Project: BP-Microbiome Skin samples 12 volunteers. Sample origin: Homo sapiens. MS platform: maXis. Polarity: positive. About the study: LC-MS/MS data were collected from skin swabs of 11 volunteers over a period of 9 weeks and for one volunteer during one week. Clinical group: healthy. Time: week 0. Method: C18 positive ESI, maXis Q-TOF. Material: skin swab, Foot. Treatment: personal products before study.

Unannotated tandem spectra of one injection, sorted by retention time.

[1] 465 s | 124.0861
84.086:20 124.087:100

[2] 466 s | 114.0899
97.460:13 106.192:20 114.091:100

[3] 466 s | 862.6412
89.061:16 113.058:24 123.056:22 205.117:32 207.106:17 305.015:16 309.195:20 321.105:18 341.228:16 381.233:16 425.273:23 448.839:17 485.260:16 491.309:22 512.782:26 529.285:17 618.685:20 627.498:17 658.610:16 669.964:19 718.592:25 737.699:23 749.549:18 843.508:20 845.622:18 859.536:22 860.516:19 862.646:100

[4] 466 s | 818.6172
95.049:17 99.119:17 112.117:14 117.090:13 134.088:13 175.102:13 177.116:51 211.128:14 211.238:13 221.131:12 245.155:13 253.049:17 335.899:12 353.230:18 381.159:14 417.011:16 429.811:13 433.275:16 441.223:13 443.799:12 485.250:13 560.978:13 572.136:14 638.823:13 661.158:14 783.100:14 801.601:16 818.616:100

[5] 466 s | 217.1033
158.083:25 170.090:27 175.099:27 217.105:100

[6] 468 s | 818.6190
115.109:63 125.129:88 175.094:70 190.119:57 268.111:100 284.180:50 307.210:46 311.289:46 322.836:50 324.950:56 391.313:58 406.788:57 433.313:51 485.241:51 486.255:65 487.163:68 523.361:55 534.742:60 588.842:77 629.646:52 668.550:71 717.452:63 763.531:49 784.041:65 792.805:71 801.535:48 815.495:48 818.624:76

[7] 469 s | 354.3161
97.042:45 113.077:47 117.071:32 121.097:47 132.090:58 137.090:53 148.985:27 162.995:42 172.106:41 182.889:45 185.008:36 190.997:49 213.138:33 227.089:46 236.156:25 241.762:53 248.124:42 295.287:38 313.183:25 313.292:100 331.125:38 331.298:32 332.321:32 333.298:37 337.325:32 349.221:47 350.326:26 354.320:84

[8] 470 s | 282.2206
139.113:8 168.087:10 186.111:4 200.129:7 201.134:1 207.101:2 210.124:6 211.088:4 211.133:13 223.096:6 227.194:9 244.135:6 248.920:2 263.170:8 282.222:100

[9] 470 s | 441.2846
89.057:29 133.089:62 151.095:69 174.188:29 174.979:24 190.892:33 200.137:22 202.928:23 212.248:29 214.085:31 215.119:22 227.122:28 233.069:22 254.091:25 264.235:24 279.013:25 281.189:23 281.853:28 308.298:31 339.193:25 340.131:25 361.332:100 362.205:38 362.345:26 393.858:34 414.725:27 421.738:22 439.317:51

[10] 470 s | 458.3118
80.946:34 118.971:37 120.981:15 133.081:41 141.161:34 151.097:100 167.142:40 169.189:40 180.924:44 202.093:50 212.088:44 212.929:29 217.138:32 218.896:44 239.077:16 272.146:26 361.329:84 362.072:18 362.328:55 370.308:31 378.350:28 379.349:22 400.796:40 417.166:34 433.826:31 439.309:22 456.197:25 456.308:41

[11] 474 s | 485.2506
89.055:9 107.967:10 111.078:11 122.066:12 133.085:10 142.935:14 157.080:12 178.111:9 195.122:20 208.250:8 215.136:9 231.122:19 301.080:7 313.281:7 315.389:6 331.212:10 340.252:8 365.318:7 401.298:13 402.123:10 405.357:31 406.363:11 407.362:6 461.188:12 464.416:8 465.269:9 483.374:12 485.250:100

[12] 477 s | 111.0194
83.050:70 89.969:19 100.018:100 100.946:39 109.021:65

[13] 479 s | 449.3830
82.986:46 90.981:38 99.115:52 120.126:37 133.083:46 135.001:58 139.109:40 177.113:100 195.115:40 211.235:41 225.944:32 238.033:54 239.147:71 240.151:44 243.952:55 251.045:41 255.277:42 300.294:47 303.791:32 335.298:31 343.314:56 351.190:31 353.189:35 383.303:43 387.164:28 405.354:49 406.023:28 447.346:33

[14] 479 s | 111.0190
78.997:86 88.008:99 98.961:64 99.948:65 106.012:75 109.015:100 109.050:25

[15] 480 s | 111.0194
97.008:100 100.014:34 101.009:23 101.130:15 106.018:31 109.017:29 109.086:25

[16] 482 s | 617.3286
133.118:6 169.019:5 183.024:7 195.054:6 223.051:5 239.078:5 240.145:5 254.103:6 283.260:7 287.134:5 293.134:6 309.129:5 328.119:7 353.260:5 365.295:6 405.291:6 480.952:7 494.381:9 497.381:19 498.378:6 505.274:7 535.110:6 539.459:6 573.454:5 601.407:5 608.247:7 614.302:6 617.332:100

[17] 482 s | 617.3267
143.104:8 153.062:10 160.981:11 175.157:10 232.071:9 233.172:9 256.078:8 287.178:10 300.287:9 301.139:9 302.821:8 339.285:19 343.159:9 363.178:10 366.911:10 391.207:8 437.215:8 498.377:9 504.903:8 511.189:10 535.174:9 537.374:13 537.448:8 587.911:8 599.463:9 614.312:8 614.952:8 617.331:100

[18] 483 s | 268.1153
82.941:27 87.042:36 97.103:51 107.961:35 142.902:45 151.084:29 172.099:67 174.211:17 177.075:36 186.111:90 194.083:47 210.136:25 211.209:23 223.120:46 228.896:41 268.112:100

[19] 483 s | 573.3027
90.060:26 107.967:29 133.088:24 171.119:39 177.163:26 184.887:27 203.070:27 224.065:43 255.881:24 259.045:26 266.109:22 283.179:23 317.139:34 343.321:30 397.337:25 403.315:26 466.324:24 469.339:25 479.536:26 493.410:31 511.419:32 537.006:24 541.446:26 570.311:24 571.204:26 571.285:23 571.366:24 573.309:100

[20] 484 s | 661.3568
127.145:5 130.085:5 133.079:7 186.105:6 215.104:7 229.140:6 239.089:5 243.065:6 265.091:6 305.904:5 343.774:6 347.922:6 420.787:7 429.292:7 450.306:6 486.338:5 497.382:6 541.410:20 542.396:5 557.387:6 561.442:5 581.427:5 617.484:5 652.400:6 659.049:5 659.467:5 659.631:5 661.354:100

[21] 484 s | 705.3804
171.077:9 175.149:11 202.026:9 239.089:13 257.001:7 307.154:8 335.185:8 350.032:8 405.322:10 408.811:8 427.247:8 431.915:8 460.138:8 462.824:9 484.332:9 515.392:8 529.290:8 535.376:7 560.442:7 561.351:7 563.359:8 577.054:8 585.431:31 586.433:10 587.439:13 605.448:10 703.168:7 705.380:100

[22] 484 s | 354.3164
97.046:25 99.058:36 115.071:27 125.134:33 127.145:29 132.090:32 138.060:33 139.076:45 186.116:32 205.984:34 214.140:26 227.131:29 267.281:42 295.275:29 301.304:32 313.292:26 314.295:32 328.190:28 329.286:25 331.302:40 332.302:25 335.160:32 337.143:31 337.212:28 345.158:31 349.312:35 351.320:31 354.320:100

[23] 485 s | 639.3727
101.094:17 117.088:11 157.120:14 164.090:15 175.126:14 184.112:16 207.115:17 215.144:33 215.174:12 217.080:12 217.106:11 226.964:12 302.209:14 306.200:14 309.279:13 310.217:11 347.292:13 450.289:14 477.249:10 505.327:11 523.342:14 544.819:15 556.491:13 559.417:100 560.417:22 561.423:15 592.460:15 612.416:11

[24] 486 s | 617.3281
91.032:21 125.100:26 134.081:31 159.112:23 167.078:29 211.200:21 220.071:25 249.064:24 251.019:25 254.090:20 263.260:24 299.292:23 301.204:20 306.179:22 310.073:22 341.203:23 428.350:24 429.259:19 451.923:22 456.354:30 480.843:20 497.384:23 531.712:23 537.439:19 563.443:19 596.556:21 614.888:22 617.326:100

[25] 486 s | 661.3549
93.071:6 115.109:6 169.021:6 183.118:5 208.106:5 221.134:5 239.086:6 243.812:8 252.113:5 274.858:5 295.152:7 320.888:5 343.273:6 390.704:6 405.174:4 429.267:7 487.039:4 492.909:6 493.395:7 517.026:5 541.402:26 542.426:10 542.460:5 575.579:5 582.429:5 637.452:5 644.145:5 661.356:100

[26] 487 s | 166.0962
80.945:24 108.062:25 124.085:25 125.080:25 136.953:29 148.086:30 150.110:20 166.096:100

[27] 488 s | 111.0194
97.009:100 98.004:73 99.042:60 106.016:13 109.015:70

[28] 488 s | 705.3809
81.031:6 124.082:5 139.141:5 217.141:5 224.062:4 227.203:6 251.155:6 254.100:4 283.250:5 297.239:4 323.286:5 389.086:5 435.330:5 437.777:5 449.990:5 467.304:6 471.382:8 475.097:4 475.357:5 511.446:5 585.426:12 601.420:7 606.434:5 625.477:5 675.961:5 685.401:6 686.552:5 705.384:100

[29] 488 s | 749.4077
134.092:11 184.889:8 195.148:9 239.080:9 287.063:6 305.247:6 349.805:6 364.801:6 387.163:6 389.232:8 422.755:6 448.801:6 489.266:6 519.226:7 541.397:6 556.191:6 568.357:7 585.429:6 608.499:6 609.486:10 629.458:14 631.455:7 669.526:7 671.498:6 702.204:7 706.911:6 729.628:6 749.408:100

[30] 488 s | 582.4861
87.044:33 104.072:48 125.091:34 135.061:44 168.962:38 175.144:36 179.946:51 185.883:32 204.156:43 205.105:40 207.207:42 226.123:34 238.257:33 262.248:34 280.264:78 301.208:44 327.219:34 331.233:41 364.282:37 389.961:39 533.359:34 553.461:52 557.288:41 568.532:42 569.310:34 571.409:37 579.372:37 582.483:100

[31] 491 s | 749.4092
162.904:10 167.104:15 205.115:11 214.152:15 220.869:11 239.163:11 247.061:11 261.214:11 282.250:15 284.818:14 289.203:12 296.990:11 399.174:11 421.241:11 434.763:12 541.415:12 593.458:10 629.454:12 630.441:21 648.568:14 650.473:13 667.240:12 689.457:18 692.435:10 695.321:13 730.381:13 747.531:11 749.410:100

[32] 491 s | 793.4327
125.094:31 177.113:34 233.179:34 239.086:24 255.264:28 257.091:26 270.250:23 279.798:25 281.126:23 288.922:34 314.285:28 350.159:32 353.148:25 371.174:22 393.945:22 401.195:24 486.255:20 526.723:22 610.505:21 634.425:32 673.468:22 673.577:19 675.494:26 692.499:32 737.339:24 746.386:26 789.657:21 793.441:100

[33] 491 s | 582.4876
98.095:19 104.070:20 177.115:18 178.114:30 184.890:17 210.153:18 240.262:18 254.103:23 261.245:25 301.215:21 312.255:20 315.234:18 334.280:28 335.280:21 342.784:20 366.181:18 373.279:19 378.962:22 385.230:18 390.304:21 417.130:18 445.183:17 467.382:19 476.117:20 519.290:20 565.437:20 579.492:20 582.482:100

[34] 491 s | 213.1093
122.060:56 129.047:53 130.090:100 172.973:37 185.103:49 195.126:84

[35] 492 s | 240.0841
80.946:38 85.097:33 87.040:50 95.084:58 165.162:55 171.012:55 172.097:100 199.095:45 216.146:68 223.146:38 240.082:59

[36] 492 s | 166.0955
87.043:29 109.077:27 124.084:22 125.996:11 148.072:19 166.095:100

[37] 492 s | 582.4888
87.043:18 89.063:22 98.099:18 104.068:20 121.102:18 123.114:14 124.084:17 156.008:17 162.997:15 187.148:16 254.106:17 265.089:14 294.088:19 304.956:15 305.268:21 310.333:15 334.279:15 335.276:17 351.230:23 419.252:16 424.372:14 465.316:17 533.019:20 547.040:15 550.076:15 562.557:16 579.422:18 582.490:100

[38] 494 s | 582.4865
79.869:29 107.965:32 123.116:54 135.112:37 142.086:37 147.113:30 149.128:32 158.962:33 176.079:47 190.124:39 194.086:31 211.186:41 212.094:30 245.139:32 254.090:30 255.010:31 263.079:29 302.835:39 324.774:35 334.272:75 337.858:29 383.013:37 383.238:40 475.088:38 513.151:30 564.586:39 580.286:31 582.483:100

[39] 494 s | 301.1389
162.903:50 162.992:32 189.158:42 192.869:42 200.111:24 208.985:40 216.924:36 218.106:34 219.070:40 236.899:32 283.189:31 299.179:15 299.254:25 301.141:100

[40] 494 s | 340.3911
75.985:2 110.099:17 144.062:12 172.087:11 213.140:11 233.224:12 239.120:8 240.228:11 251.117:13 255.146:11 259.160:8 266.190:8 278.256:14 283.152:10 297.246:18 298.309:9 302.043:9 304.702:15 317.890:11 340.394:100

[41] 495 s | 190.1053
87.041:15 116.069:21 130.086:19 172.973:17 173.077:19 174.138:5 187.129:13 190.108:100

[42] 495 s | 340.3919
95.084:27 105.032:27 125.094:19 222.909:17 240.151:27 240.228:25 273.137:29 275.990:20 293.795:3 300.053:14 301.142:21 319.871:16 338.341:17 340.390:100

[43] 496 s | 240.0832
87.041:43 158.079:48 172.099:100 183.088:36 183.169:51 194.078:53 225.063:6

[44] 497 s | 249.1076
86.060:42 107.971:50 172.100:22 178.135:19 203.146:35 215.183:39 232.099:36 233.099:36 249.107:100

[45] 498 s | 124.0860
123.093:16 123.962:4 124.037:12 124.086:100

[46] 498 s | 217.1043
80.949:39 86.068:15 90.979:37 123.116:36 134.081:42 158.074:39 176.119:43 192.072:28 201.105:15 217.103:100

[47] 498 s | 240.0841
95.086:63 111.115:54 133.086:41 142.036:42 157.868:55 171.113:31 172.095:100 201.102:12 223.170:44 240.084:55

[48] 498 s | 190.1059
87.046:28 112.052:35 130.088:43 131.089:73 148.091:8 148.948:22 149.055:30 155.105:30 162.102:29 172.098:33 174.043:29 190.104:100

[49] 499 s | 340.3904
120.964:16 147.011:20 161.129:18 165.001:31 177.125:7 200.860:18 201.105:13 213.152:29 240.305:10 265.153:11 298.090:14 305.278:13 305.723:21 322.153:25 325.208:23 327.197:16 340.391:100

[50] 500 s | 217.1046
147.023:18 158.089:32 175.099:15 177.099:21 201.083:20 217.104:100

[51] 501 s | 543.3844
101.060:40 206.903:49 249.146:34 262.039:24 272.244:31 274.219:32 295.190:31 301.201:24 313.749:61 364.896:29 378.296:19 385.288:28 390.739:19 391.171:40 399.321:37 419.105:32 425.252:18 436.164:23 497.377:24 513.385:24 522.392:26 525.906:28 528.238:24 540.341:45 541.400:30 541.497:24 541.604:30 543.384:100
